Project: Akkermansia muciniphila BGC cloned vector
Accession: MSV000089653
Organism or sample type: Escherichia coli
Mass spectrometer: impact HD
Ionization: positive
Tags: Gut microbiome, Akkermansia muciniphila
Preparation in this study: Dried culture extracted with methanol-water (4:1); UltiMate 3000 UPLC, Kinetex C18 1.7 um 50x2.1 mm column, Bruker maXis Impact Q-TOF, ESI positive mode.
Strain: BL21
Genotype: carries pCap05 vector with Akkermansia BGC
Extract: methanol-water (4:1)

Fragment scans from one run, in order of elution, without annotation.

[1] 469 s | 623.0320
# ProductMz,RelativeIntensity
623.0312,999
540.0058,882
477.9872,342
558.0167,278
393.9703,176
475.9951,159
455.9880,147
415.9749,115
541.0089,114
331.9541,89
413.9779,85
289.9427,62
559.0133,59
620.4400,50

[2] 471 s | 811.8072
# ProductMz,RelativeIntensity
811.8062,999
612.4117,140
175.1326,131
117.0910,119
99.0809,111
525.3524,86
808.5572,85
157.1237,81
233.1740,77
438.2954,72
108.0853,71
186.1259,69
467.3115,65
475.3097,63

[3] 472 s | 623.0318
# ProductMz,RelativeIntensity
623.0311,999
540.0056,852
477.9879,300
558.0162,218
393.9707,183
475.9917,182
541.0105,114
455.9879,112
415.9734,94
331.9540,85
457.9865,85
351.9588,83
413.9784,79
289.9473,62

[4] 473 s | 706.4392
# ProductMz,RelativeIntensity
706.4405,999
355.2846,504
184.0733,180
356.2884,140
569.4553,136
167.9802,117
547.4690,107
478.2278,104
565.4800,101
164.0083,88
413.2064,85
185.9899,64
273.1789,61
239.2381,53

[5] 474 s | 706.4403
# ProductMz,RelativeIntensity
706.4388,999
355.2841,411
164.0090,128
184.0736,113
167.9790,110
356.2868,84
413.2076,82
547.4711,79
569.4500,78
663.4031,76
478.2297,75
120.9672,68
565.4805,68
185.9896,67

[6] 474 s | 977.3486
# ProductMz,RelativeIntensity
977.3481,999
496.3291,93
117.0909,84
554.3706,66
438.7862,66
641.4280,62
853.5851,62
525.3529,59
521.4517,55
641.9415,55
670.4639,55
175.1335,53
380.2457,53
525.8563,51

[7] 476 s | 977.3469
# ProductMz,RelativeIntensity
977.3480,999
157.1231,118
583.3903,110
467.3139,81
699.4789,78
175.1339,78
496.8332,78
554.3807,75
554.8724,69
612.4149,68
467.8126,67
613.4173,67
521.4556,66
699.9875,65

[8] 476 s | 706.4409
# ProductMz,RelativeIntensity
706.4386,999
355.2859,545
164.0092,241
547.4737,184
569.4545,167
120.9667,140
356.2896,119
565.4824,119
413.2041,111
184.0728,102
704.5643,96
239.2368,91
478.2325,87
667.4299,87

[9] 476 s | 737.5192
# ProductMz,RelativeIntensity
438.2901,999
554.3693,932
117.0913,833
525.3524,799
735.2468,797
735.5068,679
641.4399,645
496.3287,608
175.1331,591
454.9707,575
735.7533,566
467.3084,543
612.9120,539
699.4753,537

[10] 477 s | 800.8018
# ProductMz,RelativeIntensity
800.7980,999
117.0924,164
797.5435,144
99.0797,116
233.1763,109
175.1323,106
409.2679,106
108.0863,99
496.8327,88
765.5134,88
797.7968,87
186.1251,87
641.4294,77
215.1424,75

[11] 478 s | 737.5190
# ProductMz,RelativeIntensity
583.3947,999
735.5038,965
496.3293,962
525.3530,962
409.2659,939
438.2833,905
117.0915,755
554.3682,712
641.4407,697
380.2437,669
467.3094,643
175.1352,618
612.4197,611
415.9426,581

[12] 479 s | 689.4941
# ProductMz,RelativeIntensity
547.4722,999
548.4754,387
237.2216,123
549.4816,77
311.2593,72
280.2644,60
123.1159,43
219.2091,40
121.1014,38
135.1181,33
686.4525,32
137.1320,29
164.0084,28
95.0865,27

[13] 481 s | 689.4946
# ProductMz,RelativeIntensity
547.4718,999
548.4755,342
237.2216,104
549.4792,93
311.2590,64
135.1161,57
280.2631,54
83.0865,38
121.1026,37
149.1349,33
109.1015,32
95.0872,32
97.1012,31
219.2124,30

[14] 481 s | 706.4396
# ProductMz,RelativeIntensity
706.4384,999
164.0078,376
569.4546,295
355.2847,266
547.4751,217
120.9666,170
667.4296,154
167.9797,124
184.0730,111
478.2340,94
413.2065,83
356.2863,76
703.5605,66
185.9906,61

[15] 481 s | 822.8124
# ProductMz,RelativeIntensity
822.8127,999
157.1209,168
117.0925,133
175.1324,131
186.1245,117
467.3088,111
233.1738,110
554.3741,104
409.2665,81
115.0765,79
819.8181,78
302.2090,76
641.4434,75
583.3951,75

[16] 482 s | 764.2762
# ProductMz,RelativeIntensity
764.2748,999
706.4360,133
761.2686,79
761.0262,68
117.0914,67
525.3495,64
554.3736,59
438.2832,55
409.2682,51
175.1352,50
435.2866,49
496.3268,47
518.3446,43
108.0880,40

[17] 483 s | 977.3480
# ProductMz,RelativeIntensity
977.3475,999
467.3141,85
175.1350,76
612.9193,71
525.3557,70
699.4807,66
496.8288,62
583.9003,58
612.4012,57
496.3307,56
641.4448,55
409.2690,55
583.3939,52
273.1881,51

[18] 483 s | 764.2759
# ProductMz,RelativeIntensity
764.2757,999
706.4368,97
117.0918,62
525.3495,50
554.3706,49
496.3276,47
467.3124,45
760.7675,45
761.5298,45
761.2628,44
438.2870,44
761.0161,42
175.1315,41
670.9533,39

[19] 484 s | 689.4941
# ProductMz,RelativeIntensity
547.4720,999
548.4749,377
237.2219,105
549.4781,66
311.2577,58
95.0866,50
280.2619,45
121.1020,39
219.2093,32
97.1037,29
135.1166,28
137.1317,27
123.1178,22
686.4644,22

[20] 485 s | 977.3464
# ProductMz,RelativeIntensity
977.3475,999
157.1226,106
117.0919,102
525.3529,101
175.1317,80
554.8796,80
467.3124,73
438.2909,71
757.5247,66
496.3320,64
612.9153,64
583.8949,61
554.3707,58
99.0806,57

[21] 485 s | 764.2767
# ProductMz,RelativeIntensity
764.2751,999
706.4388,117
117.0933,53
435.2885,50
760.7646,48
233.1744,43
583.3909,42
525.3454,41
175.1333,41
438.2878,40
115.0748,39
641.4359,39
496.8263,39
761.0149,38

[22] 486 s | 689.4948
# ProductMz,RelativeIntensity
547.4712,999
548.4752,458
237.2218,138
549.4766,109
280.2649,58
311.2588,53
121.1012,48
219.2114,41
97.1012,41
135.1180,37
95.0865,33
123.1158,31
149.1330,31
109.1011,29

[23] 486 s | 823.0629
# ProductMz,RelativeIntensity
823.0601,999
117.0918,159
525.3529,141
157.1221,133
431.2749,120
99.0804,110
496.3301,110
438.7897,108
554.8732,101
801.0610,92
175.1320,91
166.1276,86
233.1734,86
273.1831,82

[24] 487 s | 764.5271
# ProductMz,RelativeIntensity
764.5263,999
706.4387,137
117.0917,63
761.0157,61
583.3925,45
761.5193,41
380.2464,40
467.3109,40
454.9699,39
175.1326,36
186.1259,35
496.3284,35
513.0089,34
641.4323,34

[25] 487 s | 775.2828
# ProductMz,RelativeIntensity
775.2814,999
706.4398,102
707.4427,56
175.1318,52
117.0907,48
438.2897,46
467.3067,40
99.0798,38
772.5236,37
569.3785,35
467.8096,34
772.0226,30
157.1211,30
714.4883,30

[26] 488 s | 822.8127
# ProductMz,RelativeIntensity
822.8118,999
117.0910,78
175.1347,78
157.1224,72
371.2537,62
461.2946,61
553.8767,56
410.2547,55
563.3748,55
819.3101,54
438.2898,54
467.3078,54
525.3496,53
526.3487,51

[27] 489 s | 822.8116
# ProductMz,RelativeIntensity
822.8110,999
117.0905,104
175.1307,88
641.4326,74
706.4417,64
554.3763,63
496.8305,59
634.4379,55
490.3126,54
186.1254,53
409.2652,53
157.1223,52
508.6788,51
228.8157,50

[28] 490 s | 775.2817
# ProductMz,RelativeIntensity
775.2822,999
706.4411,68
772.0250,56
707.4399,51
467.3080,48
117.0911,45
496.3282,41
583.3906,37
233.1718,36
728.5026,32
771.7748,32
115.0752,32
467.8100,32
772.5258,30

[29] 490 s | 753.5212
# ProductMz,RelativeIntensity
753.5179,999
750.0105,223
612.4160,221
750.5187,186
117.0921,167
175.1341,149
186.1225,141
496.3281,130
750.2684,128
554.8768,125
99.0809,115
137.1072,115
467.3081,101
547.3668,101

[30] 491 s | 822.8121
# ProductMz,RelativeIntensity
822.8119,999
117.0918,122
409.2690,115
157.1226,98
467.3059,92
496.3200,90
438.2884,83
641.4260,82
175.1344,78
435.2877,78
641.9431,78
487.3284,77
108.0875,77
819.5562,76

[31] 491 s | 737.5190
# ProductMz,RelativeIntensity
467.3086,999
735.2581,960
409.2686,860
554.3744,784
612.4099,726
438.2871,715
735.4871,692
496.3341,667
583.3935,593
380.2501,566
467.8124,547
525.3494,539
670.4484,514
612.9073,491

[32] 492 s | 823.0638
# ProductMz,RelativeIntensity
823.0658,999
525.3491,108
409.2661,104
117.0917,84
605.4011,83
115.0766,77
583.3953,77
431.2775,76
233.1781,71
554.3725,65
684.4538,65
820.0610,63
547.3598,62
606.4069,62

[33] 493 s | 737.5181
# ProductMz,RelativeIntensity
735.2542,999
389.2513,959
735.5046,951
583.3954,911
554.3746,906
467.3154,874
496.3304,866
699.4774,864
554.8705,844
734.9985,821
735.7534,766
186.1264,734
612.4134,699
233.1762,689

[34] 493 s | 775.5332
# ProductMz,RelativeIntensity
775.5324,999
706.4374,99
186.1235,74
554.3746,59
707.4412,51
772.5261,49
117.0922,46
157.1241,46
496.3267,46
771.7835,43
772.2773,42
583.3986,42
467.3069,39
554.8790,36

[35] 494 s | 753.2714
# ProductMz,RelativeIntensity
753.2667,999
749.7670,273
750.2696,188
750.0139,159
496.3350,144
739.0143,137
409.2677,134
438.2865,116
750.5172,111
117.0923,101
612.4159,93
554.3726,88
467.3102,86
670.4606,86

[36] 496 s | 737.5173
# ProductMz,RelativeIntensity
735.2516,999
735.5015,964
467.3076,629
525.3522,585
409.2709,562
496.8336,553
175.1339,539
438.7860,537
612.4189,506
735.0081,500
525.8479,499
496.3304,493
734.4621,483
473.9818,477

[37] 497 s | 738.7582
# ProductMz,RelativeIntensity
738.7585,999
670.4541,40
496.8315,39
117.0912,37
525.3497,36
612.4156,36
186.1232,36
612.9163,31
409.2711,31
438.2883,30
554.8751,30
641.4333,30
736.0014,28
699.4859,28

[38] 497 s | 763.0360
# ProductMz,RelativeIntensity
760.7728,999
761.0182,990
761.2753,956
760.5195,764
117.0922,554
409.2642,535
761.5139,521
496.3308,481
496.8337,480
554.3721,478
438.2945,461
547.3599,437
670.4564,435
706.4365,412

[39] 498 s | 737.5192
# ProductMz,RelativeIntensity
735.2579,999
525.3491,910
554.3695,880
641.4307,798
583.3918,785
735.5056,748
612.4136,703
467.3037,699
735.7534,694
496.3311,668
554.8770,658
409.2671,627
371.2426,608
474.3163,588

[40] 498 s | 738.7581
# ProductMz,RelativeIntensity
738.7579,999
380.2481,41
438.2873,38
186.1244,35
496.3323,34
525.3472,30
554.3686,30
467.3105,28
735.5040,28
409.2700,28
641.4343,28
583.4006,28
699.4811,28
670.9550,26

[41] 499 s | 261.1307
# ProductMz,RelativeIntensity
261.1310,999
259.1142,137

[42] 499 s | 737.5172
# ProductMz,RelativeIntensity
409.2704,999
737.5080,917
735.2537,845
467.3102,715
735.5027,713
612.4139,700
735.7481,680
612.9165,648
583.3928,618
641.4368,563
525.8511,548
493.9929,546
175.1333,524
736.0128,509

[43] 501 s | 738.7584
# ProductMz,RelativeIntensity
738.7582,999
583.3931,41
525.3475,35
409.2707,34
554.8711,31
641.4352,31
699.9852,27
496.3233,27
735.2546,27
612.4153,27
467.3127,26
117.0914,26
467.8093,26
438.2873,25

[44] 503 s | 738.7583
# ProductMz,RelativeIntensity
738.7581,999
496.3321,41
525.8555,36
525.3524,31
735.2573,30
583.8940,28
438.2904,27
670.4564,26
735.7544,25
175.1313,23
679.4628,23
313.2001,23
409.2718,23
699.9765,23

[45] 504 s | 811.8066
# ProductMz,RelativeIntensity
811.8051,999
117.0924,57
808.7993,56
808.5490,40
525.3547,39
99.0812,35
496.3308,33
513.6669,32
641.4409,32
583.8893,32
809.0511,32
233.1766,31
554.3751,30
497.3185,28

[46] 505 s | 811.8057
# ProductMz,RelativeIntensity
811.8061,999
496.3319,47
808.5617,44
808.2885,41
670.4548,40
438.2875,39
175.1336,36
435.2910,36
641.4315,36
809.3035,35
612.3964,33
117.0917,30
233.1755,30
775.5379,29

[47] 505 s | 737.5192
# ProductMz,RelativeIntensity
735.2546,999
735.5020,775
525.3585,652
496.3310,562
554.3758,547
583.3939,482
699.4760,467
409.2676,448
554.8734,448
734.4546,422
438.2926,412
612.4126,400
493.3257,392
415.9379,367

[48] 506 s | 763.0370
# ProductMz,RelativeIntensity
760.7712,999
761.0201,824
761.2782,792
760.5199,513
431.2820,497
761.5179,478
576.3795,419
215.1460,365
699.4823,358
411.2697,352
670.4564,352
525.3476,334
527.3517,330
467.3050,327

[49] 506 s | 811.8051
# ProductMz,RelativeIntensity
811.8054,999
808.7981,41
808.5499,40
117.0909,37
808.3096,35
583.3947,31
473.9849,28
525.3556,28
175.1339,27
641.4310,26
699.4816,25
797.5302,25
642.4229,25
612.9163,24

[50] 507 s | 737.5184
# ProductMz,RelativeIntensity
525.3511,999
467.3099,846
409.2671,837
735.2573,827
583.3927,799
496.3300,761
735.4996,738
699.4805,717
735.0052,679
380.2465,637
641.4312,616
735.7589,562
215.1468,557
728.5068,519

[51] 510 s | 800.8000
# ProductMz,RelativeIntensity
800.7984,999
797.5463,80
732.4528,69
233.1748,58
797.7980,44
117.0924,39
797.3039,37
157.1248,35
186.1247,33
733.4619,31
115.0748,30
798.2920,28
409.2715,28
798.5531,28

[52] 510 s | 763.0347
# ProductMz,RelativeIntensity
760.7735,999
761.5236,739
761.0256,725
761.2715,693
634.4276,622
438.2856,537
760.5198,528
496.3335,468
233.1754,442
438.7950,427
117.0921,424
525.3502,422
576.3854,422
641.9385,404

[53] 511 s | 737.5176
# ProductMz,RelativeIntensity
525.3514,999
735.5013,900
409.2684,741
583.3883,631
735.2592,629
467.3087,604
641.4329,582
435.2896,578
735.7563,568
438.2862,513
554.8718,496
612.4127,494
351.2274,450
736.0006,433

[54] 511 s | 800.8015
# ProductMz,RelativeIntensity
800.8002,999
797.5474,90
732.4534,86
797.2899,63
797.7918,58
798.0480,42
175.1341,38
438.2899,32
612.4186,32
115.0777,32
117.0916,30
797.0458,29
99.0817,27
786.0390,26

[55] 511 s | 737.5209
# ProductMz,RelativeIntensity
735.5100,999
735.2582,934
467.3097,617
525.3572,602
554.3751,533
438.2938,507
735.0029,460
554.8760,455
670.4557,443
186.1263,438
409.2684,430
612.4104,409
435.2887,393
583.3948,390

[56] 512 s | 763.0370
# ProductMz,RelativeIntensity
761.0264,999
761.2759,924
409.2676,656
760.7735,630
760.5200,596
431.2856,531
612.4122,459
583.3936,442
761.5138,431
467.3137,411
699.4797,403
351.2244,397
402.2610,374
186.1265,366

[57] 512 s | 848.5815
# ProductMz,RelativeIntensity
848.5812,999
684.4551,142
175.1334,133
555.3673,100
845.5505,100
186.1299,86
641.9380,86
157.1223,79
416.2685,75
467.2955,71
706.4458,69
707.4760,68
845.3176,68
521.4510,67

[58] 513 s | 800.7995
# ProductMz,RelativeIntensity
800.8003,999
797.5484,70
797.7954,62
732.4520,49
797.3019,45
175.1342,41
797.0361,33
186.1250,33
798.0383,31
371.2424,30
795.5455,29
786.5400,28
733.4636,27
99.0782,26

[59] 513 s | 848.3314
# ProductMz,RelativeIntensity
848.3307,999
706.4406,177
845.0967,144
845.3298,130
707.4487,128
844.5798,121
562.8712,103
175.1329,100
117.0910,99
801.0512,95
845.8246,93
684.4574,89
157.1223,80
765.5015,77

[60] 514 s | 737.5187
# ProductMz,RelativeIntensity
735.5076,999
735.2527,987
467.3087,975
583.3942,825
496.3297,752
435.2892,676
493.6636,542
612.4128,534
735.0045,503
496.8332,481
415.9389,479
699.4721,479
525.3491,467
554.3702,443
